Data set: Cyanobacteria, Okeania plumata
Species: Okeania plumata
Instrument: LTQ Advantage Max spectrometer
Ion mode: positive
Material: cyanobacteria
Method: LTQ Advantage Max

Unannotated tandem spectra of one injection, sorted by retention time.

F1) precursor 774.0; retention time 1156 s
756.2; 526
755.3; 574
746.7; 85
744.6; 84
741.7; 92
740.9; 170
730.8; 162
729.6; 97
728.4; 111
716.3; 160
714.2; 400
713.3; 335
704.7; 109
701.9; 194
696.0; 187
676.1; 78
670.6; 91
659.2; 93
658.3; 999
655.7; 92
648.2; 91
646.8; 90
646.2; 110
630.1; 169
594.4; 97
593.2; 79
592.2; 113
550.2; 198
528.5; 185
467.2; 139
463.1; 81
433.4; 74
383.2; 173
357.3; 112
351.1; 79
275.9; 103

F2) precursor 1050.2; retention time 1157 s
1032.5; 214
1031.2; 119
1018.6; 384
1017.5; 131
1013.4; 77
1010.9; 161
1003.4; 133
991.5; 694
989.5; 168
985.6; 88
978.3; 272
971.4; 45
963.0; 59
961.5; 69
936.2; 96
934.5; 218
918.4; 301
900.0; 96
860.4; 119
853.4; 121
831.4; 65
768.4; 999
700.2; 64
681.4; 55
655.7; 157
654.4; 143
653.1; 103
639.0; 188
625.1; 85
601.5; 52
588.2; 198
524.5; 184
503.3; 146
440.3; 84
418.1; 154
372.7; 48

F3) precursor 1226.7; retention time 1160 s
1208.3; 61
1207.3; 999
1197.1; 40
1193.3; 21
1189.4; 261
1181.8; 31
1136.4; 17
1116.5; 35
1112.4; 78
1111.1; 218
1107.5; 19
1080.5; 19
1078.8; 19
1077.7; 19
1070.7; 42
1019.1; 23
977.4; 94
908.3; 34
896.3; 20
888.8; 22
796.5; 50
763.0; 49
762.0; 60
757.1; 18
735.3; 24
729.3; 43
714.7; 27
704.2; 117
649.2; 48
648.3; 33
590.8; 28
569.5; 25
558.2; 17
548.0; 17
519.0; 26
392.5; 17

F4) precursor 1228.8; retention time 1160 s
1211.5; 999
1210.2; 55
1209.5; 575
1201.6; 303
1192.0; 394
1185.2; 242
1184.4; 434
1183.4; 227
1179.8; 676
1177.6; 206
1116.5; 393
1115.5; 55
1114.6; 402
1112.3; 588
1099.3; 443
1072.0; 186
1008.9; 507
987.9; 571
985.0; 627
962.6; 827
937.4; 155
743.3; 142
739.5; 255
738.4; 203
642.5; 45
549.1; 181

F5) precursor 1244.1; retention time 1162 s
1227.3; 691
1217.9; 191
1201.6; 999
1171.4; 63
1166.2; 197
1165.2; 185
1160.3; 97
1134.5; 420
1131.6; 26
1088.6; 187
1057.5; 182
941.4; 172
925.5; 52
886.3; 201
635.9; 191

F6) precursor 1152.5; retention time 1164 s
1133.5; 29
1107.6; 160
1090.8; 228
1081.1; 306
1075.1; 36
1070.0; 142
1038.5; 334
1037.3; 394
1025.7; 729
908.4; 305
840.1; 217
801.6; 94
653.4; 290
652.3; 999
607.3; 113
539.0; 154
538.1; 204
441.0; 274
425.1; 36
385.5; 166

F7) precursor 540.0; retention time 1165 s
522.4; 80
521.2; 108
512.9; 42
504.4; 51
495.2; 338
494.5; 59
483.3; 22
475.0; 95
466.5; 23
451.2; 285
442.1; 88
438.0; 22
437.1; 30
406.9; 31
376.8; 29
371.2; 864
370.5; 76
363.1; 77
352.9; 45
345.1; 39
344.4; 39
328.5; 24
326.9; 118
308.9; 102
300.8; 999
283.0; 257
264.9; 200
256.9; 539
238.4; 62
220.9; 199
213.2; 84
212.5; 40
204.5; 40
195.1; 20
176.9; 288
160.5; 35

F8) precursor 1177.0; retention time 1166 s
1159.0; 115
1157.5; 121
1144.9; 113
1140.4; 86
1139.7; 122
1139.0; 28
1132.2; 45
1109.5; 38
1074.5; 39
1063.6; 50
1063.0; 231
1061.9; 259
1060.8; 165
1059.7; 78
995.5; 61
991.3; 73
990.6; 56
949.8; 135
949.2; 67
868.5; 125
859.4; 52
828.3; 29
755.8; 31
652.2; 378
638.2; 41
637.4; 740
636.2; 999
542.8; 37
538.4; 76
522.2; 316
476.6; 50
438.3; 31
409.4; 111
408.5; 230
407.4; 130
406.2; 30

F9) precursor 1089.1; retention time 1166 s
1087.5; 528
1071.8; 135
1070.6; 41
1069.9; 30
1053.7; 139
1045.8; 102
1028.8; 174
1027.6; 41
1016.5; 164
1015.6; 999
1013.4; 69
1011.7; 67
1006.9; 127
997.5; 148
983.3; 54
971.6; 44
945.2; 91
918.2; 108
903.5; 145
896.7; 301
860.3; 201
846.7; 462
826.4; 195
825.7; 53
766.6; 40
754.6; 117
754.0; 189
718.4; 348
638.7; 128
344.1; 39

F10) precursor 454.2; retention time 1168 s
454.1; 999
440.4; 328
439.6; 239
438.1; 56
436.7; 36
434.3; 27
427.4; 113
426.5; 61
417.9; 112
414.3; 15
412.5; 15
400.8; 52
399.4; 37
397.7; 36
394.2; 90
364.4; 22
362.1; 30
349.6; 36
340.3; 77
331.1; 23
307.2; 18
296.3; 31
291.0; 26
285.6; 31
284.2; 9
261.5; 20
242.1; 39
179.8; 31
175.1; 33
170.0; 27
157.9; 32

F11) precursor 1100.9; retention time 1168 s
1082.7; 327
1081.6; 572
1069.7; 351
1068.0; 932
1065.3; 603
1056.3; 383
1055.4; 141
1039.3; 152
1035.5; 169
1029.4; 267
1026.9; 161
1013.3; 999
987.6; 645
985.8; 243
959.5; 145
941.4; 215
931.3; 290
923.4; 317
921.3; 570
848.4; 261
842.8; 185
838.1; 195
826.8; 198
821.3; 249
802.2; 144
783.5; 352
767.5; 327
751.1; 221
747.5; 250
713.5; 138
689.3; 137
682.1; 146
676.2; 485
572.1; 519
562.9; 174
456.5; 219

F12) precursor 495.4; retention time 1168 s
495.4; 999
481.4; 672
480.3; 639
478.7; 143
477.2; 283
476.2; 164
468.3; 267
467.4; 367
466.6; 106
440.1; 98
437.4; 182
433.0; 83
425.4; 152
423.1; 406
422.0; 121
416.5; 66
415.7; 117
413.7; 103
403.7; 97
397.2; 68
395.4; 222
382.7; 109
368.1; 102
327.1; 169
320.7; 77
305.0; 176
301.0; 152
291.4; 89
288.3; 160
277.2; 546
276.1; 275
269.1; 150
263.2; 127
235.9; 138
233.1; 139
181.9; 86

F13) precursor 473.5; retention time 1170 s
473.3; 999
459.6; 91
458.1; 26
456.5; 66
455.7; 87
454.9; 21
447.3; 33
446.3; 193
445.5; 42
444.4; 28
437.1; 35
430.5; 140
429.4; 333
427.4; 17
413.3; 19
384.4; 87
360.4; 12
357.3; 16
353.2; 24
331.3; 65
315.1; 30
309.0; 12
305.8; 88
305.1; 52
279.4; 43
244.1; 18
243.1; 51
241.2; 18
237.1; 16
190.3; 13
161.1; 6

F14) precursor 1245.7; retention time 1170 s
1228.5; 178
1227.6; 326
1218.6; 101
1217.5; 147
1202.5; 578
1201.6; 999
1201.0; 64
1184.6; 35
1183.5; 33
1174.7; 36
1173.5; 45
1158.6; 35
1157.6; 61
1135.5; 179
1134.5; 285
1132.5; 38
1131.4; 84
1117.4; 22
1116.4; 38
1091.6; 32
1090.5; 59
1089.6; 67
1088.5; 95
1072.5; 20
1044.5; 25
987.6; 22
982.4; 15
969.4; 15
942.6; 18
941.5; 31
926.6; 34
925.4; 90
881.3; 23
876.4; 18
854.3; 17
840.5; 20

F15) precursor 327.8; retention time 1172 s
318.1; 36
311.3; 17
310.2; 41
309.3; 62
292.0; 999
285.4; 21
278.4; 91
277.1; 27
271.3; 40
270.1; 37
268.1; 22
267.3; 76
256.1; 33
247.3; 27
241.6; 17
237.0; 16
233.1; 25
230.7; 69
229.6; 78
228.0; 16
221.7; 24
220.8; 116
212.6; 42
211.9; 34
205.1; 54
200.1; 79
185.8; 68
178.9; 27
174.1; 24
172.9; 91
171.8; 165
164.8; 30
157.0; 17
145.1; 16
135.1; 16
118.9; 114

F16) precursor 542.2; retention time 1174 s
542.4; 62
527.6; 57
525.2; 59
524.4; 124
523.3; 813
513.3; 81
512.2; 33
510.2; 191
509.3; 999
507.7; 29
506.3; 165
499.3; 61
498.4; 89
497.4; 253
484.4; 39
481.3; 54
480.6; 55
479.4; 161
468.6; 31
463.2; 36
453.9; 68
453.2; 85
451.9; 33
450.4; 66
437.6; 46
428.4; 52
368.8; 30
365.3; 49
356.1; 45
327.5; 38
309.1; 67
303.2; 42
244.2; 44
227.8; 36
199.3; 50
178.0; 36

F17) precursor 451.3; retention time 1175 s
451.4; 601
437.3; 76
436.7; 250
435.7; 234
434.4; 113
433.2; 208
424.1; 189
423.3; 419
419.1; 144
413.5; 163
407.6; 104
405.3; 71
395.6; 55
393.3; 61
391.1; 190
389.4; 76
384.7; 51
380.4; 170
368.4; 82
362.7; 118
360.3; 72
337.0; 999
319.1; 62
318.2; 66
301.0; 57
291.6; 106
291.0; 311
290.1; 125
283.2; 200
279.5; 60
232.0; 58
231.3; 220
230.0; 230
195.0; 109
150.9; 60
132.9; 72

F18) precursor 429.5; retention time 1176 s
416.4; 117
415.3; 999
414.2; 432
412.0; 143
411.3; 541
407.9; 189
407.3; 183
403.4; 142
400.9; 268
399.8; 420
393.6; 268
388.2; 57
387.0; 174
370.3; 320
369.5; 50
359.5; 54
352.1; 124
340.5; 212
339.9; 61
338.6; 139
329.2; 95
314.1; 289
312.1; 91
284.1; 138
261.2; 889
256.3; 111
220.0; 127
219.2; 93
218.2; 84
217.1; 97
215.8; 103
212.8; 95
206.0; 33
199.1; 68
155.0; 58
133.0; 126

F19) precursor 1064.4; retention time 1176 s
1046.6; 410
1045.3; 751
1027.5; 153
1013.2; 200
1007.0; 269
994.6; 190
991.4; 696
983.5; 249
966.0; 225
950.6; 192
949.3; 400
946.7; 128
945.0; 166
935.5; 135
932.5; 191
915.2; 153
873.9; 159
867.2; 225
864.6; 480
785.4; 213
780.4; 208
768.5; 223
767.5; 165
755.2; 347
754.2; 999
721.5; 119
659.9; 166
640.6; 324
578.0; 609
575.3; 167
564.8; 133
563.4; 341
562.6; 562
540.2; 230
409.3; 156
379.2; 276

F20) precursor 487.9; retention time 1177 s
488.3; 166
486.2; 94
474.2; 664
473.3; 948
472.2; 336
470.4; 416
469.3; 622
461.2; 584
460.3; 683
459.3; 999
458.6; 173
445.5; 190
444.8; 203
444.0; 424
433.5; 263
431.4; 163
430.4; 328
429.3; 462
413.9; 136
409.9; 89
395.4; 90
374.1; 154
360.4; 627
329.5; 126
320.7; 279
312.3; 109
311.0; 382
306.1; 91
296.4; 94
293.3; 145
291.1; 92
278.2; 102
236.2; 296
227.1; 90
220.8; 100
218.1; 127

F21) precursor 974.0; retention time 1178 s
956.4; 938
955.5; 966
944.7; 421
943.8; 212
937.4; 569
916.5; 284
914.7; 196
911.5; 199
902.4; 198
901.3; 999
888.4; 221
885.2; 377
882.5; 530
876.6; 209
863.2; 246
859.2; 512
849.2; 429
842.5; 312
841.2; 377
812.6; 240
806.3; 218
784.3; 380
775.3; 327
768.6; 431
768.0; 605
731.3; 202
695.3; 586
676.9; 448
672.6; 349
654.5; 459
647.2; 242
633.8; 866
617.2; 210
591.2; 205
492.2; 191
476.5; 273

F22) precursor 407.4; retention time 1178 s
407.1; 107
392.6; 15
391.9; 11
383.4; 14
379.0; 23
378.1; 27
363.1; 116
318.8; 60
300.9; 422
256.8; 328
239.0; 999
220.8; 88
212.8; 139
194.9; 33
176.9; 155
168.7; 31
150.9; 48
132.9; 441
126.9; 13
125.1; 14

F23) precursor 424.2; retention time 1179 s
424.2; 999
410.2; 264
409.2; 293
407.2; 781
406.5; 194
397.6; 162
396.2; 102
395.3; 91
392.1; 360
384.5; 98
383.1; 42
369.2; 32
366.4; 54
364.6; 88
363.9; 31
352.4; 77
350.5; 41
347.3; 30
340.4; 37
318.4; 34
301.8; 44
276.4; 38
270.2; 55
264.0; 44
259.8; 35
257.7; 42
245.6; 62
226.2; 48
224.0; 42
219.1; 31
218.1; 201
206.8; 32
190.9; 33
184.3; 38
138.1; 52
136.9; 75

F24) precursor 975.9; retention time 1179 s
958.4; 558
957.1; 999
943.8; 333
939.1; 519
937.8; 92
932.3; 227
920.1; 106
917.5; 115
913.9; 95
888.8; 147
876.5; 92
868.0; 108
846.2; 104
830.3; 200
812.7; 96
805.4; 138
795.8; 183
787.6; 107
774.2; 113
770.6; 130
769.4; 458
768.4; 591
759.5; 110
745.6; 255
744.9; 245
729.6; 105
698.2; 182
679.3; 165
678.4; 130
672.3; 114
641.1; 143
593.1; 94
576.4; 143
566.2; 96
565.4; 108
511.2; 97

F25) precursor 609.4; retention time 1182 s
592.1; 181
591.2; 999
578.3; 15
577.2; 79
565.4; 35
564.5; 12
563.2; 34
560.3; 21
559.2; 91
550.3; 14
549.2; 31
532.3; 46
531.3; 224
515.3; 41
503.5; 11

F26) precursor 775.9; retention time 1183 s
758.2; 16
757.2; 62
739.4; 21
732.5; 37
731.5; 13
716.3; 11
715.3; 34
713.7; 12
676.3; 15
662.2; 15
520.3; 97
519.2; 324
498.4; 201
497.2; 999
313.3; 27

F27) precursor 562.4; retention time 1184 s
548.1; 23
545.4; 135
544.3; 666
535.3; 15
503.4; 15
502.2; 25
491.3; 137
490.3; 963
477.2; 10
476.3; 37
475.2; 29
472.3; 50
395.2; 17
394.2; 133
381.2; 81
380.1; 999
376.2; 12
367.1; 79
366.2; 714
324.1; 52
322.3; 14
310.2; 37
309.2; 21
308.1; 251
294.1; 181
194.0; 31

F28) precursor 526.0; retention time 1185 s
525.7; 326
512.2; 116
511.2; 97
510.3; 164
509.1; 83
508.1; 339
507.2; 472
499.2; 95
498.2; 103
497.2; 360
489.1; 96
483.0; 143
482.0; 161
481.0; 195
470.3; 82
469.2; 223
467.3; 133
466.3; 191
465.3; 999
456.4; 171
453.4; 109
432.5; 110
424.3; 83
423.3; 81
383.1; 138
379.2; 149
320.9; 135
314.1; 91
306.5; 99
304.2; 86
300.2; 139
291.4; 91
290.3; 88
289.4; 131
224.3; 142
221.3; 101

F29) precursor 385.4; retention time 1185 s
385.1; 999
383.6; 41
381.6; 10
371.2; 126
370.4; 45
369.6; 29
366.9; 23
356.3; 20
345.2; 14
344.1; 6
339.0; 14
322.3; 13
319.4; 5
305.3; 18
271.7; 11
255.2; 15
217.1; 24
161.2; 8
149.0; 6

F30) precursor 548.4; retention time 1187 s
531.4; 18
530.3; 297
529.6; 13
477.3; 13
476.2; 426
458.4; 16
381.2; 25
380.1; 999
338.1; 18
324.1; 123
308.1; 179
241.0; 11
227.1; 46
194.0; 15
176.0; 19

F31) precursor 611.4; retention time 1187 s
594.2; 49
593.2; 999
592.4; 162
591.4; 38
579.3; 96
578.2; 19
565.3; 37
561.2; 92
560.4; 22
551.2; 27
534.3; 14
533.3; 174
532.5; 67
531.3; 17
517.3; 31

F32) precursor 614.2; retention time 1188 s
604.5; 20
597.0; 13
596.2; 999
595.4; 391
594.5; 23
593.1; 27
581.4; 21
578.2; 114
563.2; 21
554.2; 24
553.1; 56
542.2; 12
541.3; 30
535.3; 33
533.4; 13
532.5; 11
530.8; 11
481.3; 11
350.0; 10
344.2; 22

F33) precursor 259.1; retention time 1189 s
244.8; 54
243.9; 57
241.2; 780
231.3; 90
217.1; 151
215.0; 71
214.0; 49
213.2; 48
203.1; 140
201.1; 403
199.0; 94
189.1; 160
187.2; 33
185.0; 290
175.0; 999
173.0; 32
171.1; 279
162.9; 74
161.0; 140
158.9; 301
157.0; 105
150.8; 35
149.0; 52
147.0; 41
145.0; 45
142.6; 43
137.0; 74
135.1; 69
132.9; 92
122.8; 55
118.9; 88
108.8; 33
94.9; 51
84.8; 48
82.7; 37
80.8; 34

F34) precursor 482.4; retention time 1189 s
482.5; 127
468.2; 271
467.2; 180
465.3; 252
464.3; 999
455.4; 194
454.3; 175
453.3; 68
449.4; 79
448.5; 209
446.4; 85
442.2; 97
440.3; 174
424.3; 70
412.4; 77
402.3; 159
388.2; 250
382.5; 68
374.1; 85
370.2; 151
362.1; 384
356.4; 140
348.3; 72
342.3; 189
334.3; 244
330.4; 72
322.3; 71
314.3; 81
304.2; 75
298.2; 85
272.0; 91
252.1; 70
234.0; 71
226.2; 88
166.0; 81
161.1; 156

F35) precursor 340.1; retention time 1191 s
340.1; 999
330.5; 29
322.2; 165
313.2; 9
311.0; 8
308.3; 9
304.3; 38
303.5; 14
298.4; 161
294.2; 18
284.4; 13
283.4; 14
280.3; 95
269.4; 12
265.1; 40
263.2; 36
247.1; 31
245.1; 46
242.4; 19
228.3; 18
213.1; 20
205.9; 7
202.1; 11
196.3; 14
193.0; 10
164.1; 9
163.0; 10
149.0; 10
147.1; 8
123.1; 8
121.1; 30
119.0; 18
115.8; 18
110.9; 17
106.7; 10
101.7; 19

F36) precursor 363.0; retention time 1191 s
363.1; 556
349.2; 23
348.2; 60
345.1; 39
344.2; 56
334.3; 14
319.0; 66
300.9; 88
257.0; 148
256.4; 18
212.8; 61
194.9; 999
176.9; 172
168.8; 22
150.9; 58
132.9; 275
116.8; 11
112.7; 13
111.0; 20
106.9; 13

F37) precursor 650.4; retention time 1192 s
632.3; 30
537.3; 31
536.3; 999
522.3; 119
436.2; 189
408.3; 27
322.1; 54

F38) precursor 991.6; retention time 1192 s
974.5; 320
973.5; 922
964.5; 497
963.5; 999
947.3; 166
922.4; 151
921.4; 273
906.5; 500
905.5; 859
904.9; 265
893.5; 153
892.4; 139
891.5; 204
890.4; 280
877.6; 126
875.4; 86
865.4; 134
864.4; 313
861.4; 216
860.4; 470
859.6; 349
849.5; 79
848.4; 202
839.4; 269
838.4; 591
837.8; 143
818.4; 204
782.4; 220
775.4; 157
774.3; 104
749.5; 224
711.4; 254
661.4; 96
654.4; 304
651.4; 163
607.3; 111

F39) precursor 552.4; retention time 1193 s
535.4; 206
534.3; 999
533.3; 242
525.4; 117
524.3; 218
523.3; 106
522.3; 107
521.3; 51
511.3; 26
510.3; 63
509.3; 81
508.3; 129
507.5; 39
506.3; 70
505.7; 13
496.9; 13
496.1; 17
495.1; 13
494.4; 12
480.3; 77
479.2; 24
478.4; 13
477.3; 14
474.3; 17
465.2; 12
464.3; 41
463.1; 13
462.1; 34
461.4; 15
452.5; 29
422.4; 12
362.1; 27
347.4; 14
237.2; 19
236.1; 12
184.0; 80

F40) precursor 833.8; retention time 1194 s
817.5; 46
816.4; 53
815.4; 429
803.3; 39
802.3; 94
801.1; 110
797.9; 76
795.6; 62
789.3; 56
788.1; 39
775.5; 293
774.2; 65
709.0; 35
691.6; 98
688.6; 64
666.2; 64
665.3; 276
664.4; 104
663.3; 67
661.2; 54
658.9; 68
608.1; 45
605.3; 51
591.4; 190
577.1; 51
550.3; 339
549.2; 999
548.2; 190
531.3; 75
530.4; 55
508.2; 79
507.1; 34
491.1; 59
381.3; 225
380.2; 164
302.0; 59
